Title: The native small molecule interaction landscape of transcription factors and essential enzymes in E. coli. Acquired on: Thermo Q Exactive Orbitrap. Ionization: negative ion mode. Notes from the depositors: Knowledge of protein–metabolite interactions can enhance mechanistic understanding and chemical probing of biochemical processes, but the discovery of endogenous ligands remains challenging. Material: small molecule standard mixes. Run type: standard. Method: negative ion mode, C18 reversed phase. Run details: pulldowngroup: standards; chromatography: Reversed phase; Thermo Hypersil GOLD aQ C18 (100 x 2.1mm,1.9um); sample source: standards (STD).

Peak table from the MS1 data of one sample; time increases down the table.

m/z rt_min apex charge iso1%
207.012 0.90 4.9e4 - -
414.831 0.90 3.9e4 - -
436.800 0.91 1.9e4 - -
380.843 0.91 1.9e4 - -
220.965 0.91 1.3e4 - -
436.853 0.91 1.2e4 - -
452.778 0.91 9.7e3 - -
178.954 0.93 2.9e4 - -
544.771 0.93 9.1e3 - -
422.820 0.95 1.4e4 - -
516.776 0.95 1.1e4 - -
164.953 0.97 9.7e3 - -
164.071 0.99 2.4e4 - -
402.830 0.99 1.8e4 - -
332.906 0.99 1.4e4 - -
416.830 0.99 1.1e4 - -
316.911 0.99 1.0e4 - -
293.942 1.01 5.0e4 - -
295.938 1.01 1.8e4 - -
438.798 1.01 1.2e4 - -
454.810 1.01 9.6e3 - -
239.900 1.03 1.2e4 - -
214.948 1.04 1.1e4 - -
284.892 1.04 8.9e3 - -
412.815 1.04 7.5e3 - -
332.875 1.06 7.2e3 - -
262.078 1.10 1.8e4 - -
376.878 1.10 9.3e3 - -
303.030 1.12 1.7e4 - -
219.077 1.14 7.0e4 1 13
230.911 1.14 1.7e4 - -
324.061 1.14 1.3e4 - -
195.106 1.14 7.4e3 - -
183.935 1.14 6.3e3 - -
250.061 1.16 1.2e4 - -
234.920 1.17 3.6e4 - -
278.056 1.17 3.5e4 - -
162.892 1.17 1.6e4 - -
162.967 1.17 1.3e4 - -
194.103 1.19 1.0e5 - -
232.924 1.19 6.1e4 - -
258.906 1.19 3.1e4 - -
371.538 1.19 2.8e4 - -
194.930 1.19 1.9e4 - -
230.948 1.19 1.7e4 - -
346.056 1.19 1.6e4 - -
156.943 1.19 1.6e4 - -
348.883 1.19 1.6e4 - -
330.921 1.19 1.4e4 - -
446.802 1.19 1.2e4 - -
269.894 1.19 1.1e4 - -
199.133 1.19 1.1e4 - -
186.914 1.19 1.1e4 - -
233.924 1.19 1.1e4 - -
252.922 1.19 1.1e4 - -
212.900 1.19 1.1e4 - -
390.865 1.19 9.4e3 - -
344.859 1.19 8.7e3 - -
150.937 1.21 4.5e4 - -
379.909 1.21 4.2e4 - -
411.934 1.21 3.6e4 - -
297.815 1.21 3.0e4 - -
198.939 1.21 2.7e4 - -
254.897 1.21 2.1e4 - -
381.906 1.21 1.8e4 - -
248.941 1.21 1.8e4 - -
288.902 1.21 1.4e4 - -
159.893 1.21 1.2e4 - -
408.013 1.21 1.2e4 - -
432.822 1.21 1.1e4 - -
198.932 1.21 1.1e4 - -
426.815 1.21 1.1e4 - -
194.905 1.21 1.1e4 - -
402.849 1.21 9.9e3 - -
312.880 1.21 9.8e3 - -
160.934 1.21 9.4e3 - -
409.937 1.23 6.5e4 - -
178.593 1.23 5.4e4 - -
298.089 1.23 3.3e4 - -
194.927 1.23 3.2e4 - -
231.995 1.23 3.1e4 - -
596.914 1.23 3.0e4 - -
257.049 1.23 2.8e4 - -
351.914 1.23 2.6e4 - -
460.819 1.23 1.8e4 - -
362.945 1.23 1.6e4 - -
160.892 1.23 1.4e4 - -
363.932 1.23 1.4e4 - -
292.893 1.23 1.3e4 - -
178.991 1.23 1.3e4 - -
214.933 1.23 1.3e4 - -
278.942 1.23 1.3e4 - -
238.912 1.23 1.2e4 - -
250.947 1.23 1.2e4 - -
458.787 1.23 1.2e4 - -
193.951 1.23 1.1e4 - -
214.926 1.23 1.1e4 - -
518.841 1.23 8.4e3 - -
252.901 1.24 7.5e4 - -
173.957 1.24 3.5e4 - -
